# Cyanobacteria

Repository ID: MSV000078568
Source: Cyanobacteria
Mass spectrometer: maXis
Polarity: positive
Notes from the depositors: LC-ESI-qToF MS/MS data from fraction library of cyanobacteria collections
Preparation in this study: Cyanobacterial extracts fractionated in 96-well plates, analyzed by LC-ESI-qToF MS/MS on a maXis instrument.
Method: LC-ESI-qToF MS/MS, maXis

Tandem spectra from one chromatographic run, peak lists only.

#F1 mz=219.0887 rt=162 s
<mz_array>91.055 133.958 134.941 136.037 138.978 138.999 140.057 142.993 148.053 155.109 159.005 159.033 170.117 171.081 171.113 172.038 173.078 176.946 178.944 178.996 185.064 188.068 197.079 198.072 200.040 202.086 217.079 217.105</mz_array>
<intensity_array>0.56 0.71 0.62 0.54 0.73 0.62 0.55 0.59 0.59 0.55 0.66 0.52 0.55 0.52 0.54 0.54 0.66 0.52 1.00 0.56 0.56 0.65 0.59 0.56 0.55 0.67 0.71 0.93</intensity_array>

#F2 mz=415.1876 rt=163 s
<mz_array>91.061 154.043 177.086 179.121 184.915 194.125 198.117 199.017 211.018 214.875 219.099 220.104 240.181 241.073 250.042 257.077 294.710 325.058 337.036 339.129 340.042 341.192 358.960 359.051 376.186 398.185 413.269 413.301</mz_array>
<intensity_array>0.09 0.07 0.08 0.08 0.09 0.06 0.09 0.07 0.07 0.07 1.00 0.13 0.07 0.07 0.08 0.08 0.10 0.07 0.10 0.09 0.07 0.07 0.09 0.07 0.07 0.09 0.08 0.11</intensity_array>

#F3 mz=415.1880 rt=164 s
<mz_array>117.991 121.107 133.087 149.111 155.085 163.104 201.013 213.977 219.100 220.102 222.080 227.054 237.111 240.051 270.072 274.067 281.076 291.046 316.111 324.919 334.153 335.139 335.179 341.124 378.727 384.110 413.221 413.268</mz_array>
<intensity_array>0.06 0.06 0.07 0.08 0.06 0.07 0.09 0.07 1.00 0.10 0.08 0.06 0.11 0.06 0.07 0.06 0.06 0.06 0.06 0.07 0.08 0.06 0.07 0.07 0.10 0.07 0.06 0.07</intensity_array>

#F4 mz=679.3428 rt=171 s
<mz_array>135.110 193.057 240.860 252.104 253.202 269.157 270.153 271.169 293.114 297.189 309.119 329.175 343.173 351.149 371.176 375.158 376.163 400.169 441.264 450.695 452.158 497.264 507.756 580.313 582.317 596.350 618.814 634.201</mz_array>
<intensity_array>0.20 0.21 0.19 0.19 0.21 0.18 0.22 0.19 0.18 0.19 0.22 0.25 0.22 0.30 0.20 1.00 0.22 0.26 0.18 0.21 0.19 0.20 0.18 0.31 0.19 0.36 0.21 0.19</intensity_array>

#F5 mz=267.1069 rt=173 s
<mz_array>58.000 107.095 109.065 121.105 137.100 139.076 158.053 161.037 173.100 176.991 177.029 181.020 181.071 183.071 194.090 203.106 204.066 206.976 208.106 209.071 210.057 211.095 217.028 223.088 224.091 229.124 232.110 241.048</mz_array>
<intensity_array>0.46 0.61 0.74 0.50 0.49 0.46 0.54 0.49 0.53 0.74 0.50 0.47 0.53 0.47 0.66 0.65 0.57 0.58 0.50 0.67 0.70 0.64 0.49 0.57 1.00 0.50 0.62 0.49</intensity_array>

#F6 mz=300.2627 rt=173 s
<mz_array>124.048 134.104 163.122 167.024 191.093 196.046 198.066 199.031 201.165 203.112 209.135 211.069 219.094 229.218 230.089 235.067 238.039 238.088 241.064 242.086 246.080 248.117 258.192 263.732 269.901 289.063 291.075 298.173</mz_array>
<intensity_array>0.48 0.48 0.49 0.54 0.48 0.57 0.51 0.56 0.50 0.55 0.48 0.49 0.84 0.56 0.52 0.55 0.52 0.58 0.51 0.62 0.51 0.65 0.49 1.00 0.49 0.50 0.51 0.54</intensity_array>

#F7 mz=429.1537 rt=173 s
<mz_array>109.098 109.994 111.044 121.067 149.062 152.110 155.079 175.119 177.097 181.106 184.045 205.099 217.113 236.093 237.139 244.123 245.147 260.073 285.087 288.130 309.186 315.071 334.142 340.079 342.152 344.834 354.045 427.189</mz_array>
<intensity_array>0.58 0.62 0.58 0.55 0.66 0.54 1.00 0.53 0.52 0.52 0.53 0.60 0.53 0.75 0.58 0.56 0.58 0.56 0.55 0.52 0.52 0.63 0.55 0.53 0.65 0.62 0.59 0.62</intensity_array>

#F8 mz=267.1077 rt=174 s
<mz_array>121.100 145.097 146.067 148.036 158.997 161.050 163.112 165.091 168.060 168.078 171.045 171.079 175.116 183.120 189.123 196.091 197.960 199.028 199.087 211.021 211.101 220.105 222.140 223.099 238.104 251.139 265.094 265.144</mz_array>
<intensity_array>0.46 0.46 0.52 0.46 0.47 0.50 0.78 0.56 0.54 0.46 0.65 0.52 0.53 0.56 0.48 0.51 0.50 0.48 0.47 0.51 0.52 0.46 0.57 0.54 0.52 1.00 0.47 1.00</intensity_array>

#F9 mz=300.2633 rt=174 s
<mz_array>79.969 107.085 115.054 128.064 140.145 149.096 153.062 162.975 163.073 183.915 184.123 188.163 207.139 210.042 220.100 226.098 230.059 240.987 259.095 261.143 262.186 264.226 272.047 281.257 284.107 286.160 298.159 298.302</mz_array>
<intensity_array>0.48 0.50 0.50 0.54 0.91 0.74 0.49 1.00 0.46 0.53 0.46 0.49 0.47 0.52 0.47 0.59 0.51 0.50 0.54 0.54 0.47 0.65 0.48 0.48 0.48 0.50 0.57 0.57</intensity_array>

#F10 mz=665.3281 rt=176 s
<mz_array>136.074 139.036 142.085 143.090 162.168 203.150 227.140 253.048 267.123 299.950 307.157 329.169 330.173 332.165 353.087 359.168 371.120 399.667 408.653 423.232 437.258 465.243 483.258 531.329 566.292 567.292 582.328 583.326</mz_array>
<intensity_array>0.24 0.23 0.25 0.25 0.26 0.24 0.23 0.27 0.37 0.24 0.37 0.36 0.29 0.24 0.26 0.40 0.33 0.28 0.24 0.23 0.35 0.32 1.00 0.24 0.71 0.33 0.71 0.60</intensity_array>

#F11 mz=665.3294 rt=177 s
<mz_array>145.105 159.116 189.076 195.136 242.156 259.101 277.173 307.155 313.119 329.169 336.113 354.162 358.200 373.189 379.188 397.184 426.156 483.258 492.290 493.298 566.288 582.331 583.332 629.403 643.350 647.289 663.357 663.377</mz_array>
<intensity_array>0.43 0.40 0.45 0.39 0.44 0.40 0.39 0.50 0.57 1.00 0.43 0.50 0.52 0.39 0.54 0.41 0.40 0.66 0.56 0.43 0.83 0.76 0.50 0.43 0.44 0.49 0.48 0.48</intensity_array>

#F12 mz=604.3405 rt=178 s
<mz_array>149.096 187.146 188.148 202.113 215.141 233.165 261.160 286.123 313.174 328.223 329.183 344.192 352.179 362.207 390.234 412.650 431.267 447.302 447.376 448.205 475.291 476.292 477.293 500.206 585.366 601.249 602.276 602.384</mz_array>
<intensity_array>0.09 0.28 0.24 0.09 0.24 0.11 0.34 0.09 0.11 0.79 0.12 0.10 0.09 0.15 0.10 0.10 0.13 0.15 0.09 0.09 1.00 0.38 0.11 0.17 0.09 0.16 0.11 0.09</intensity_array>
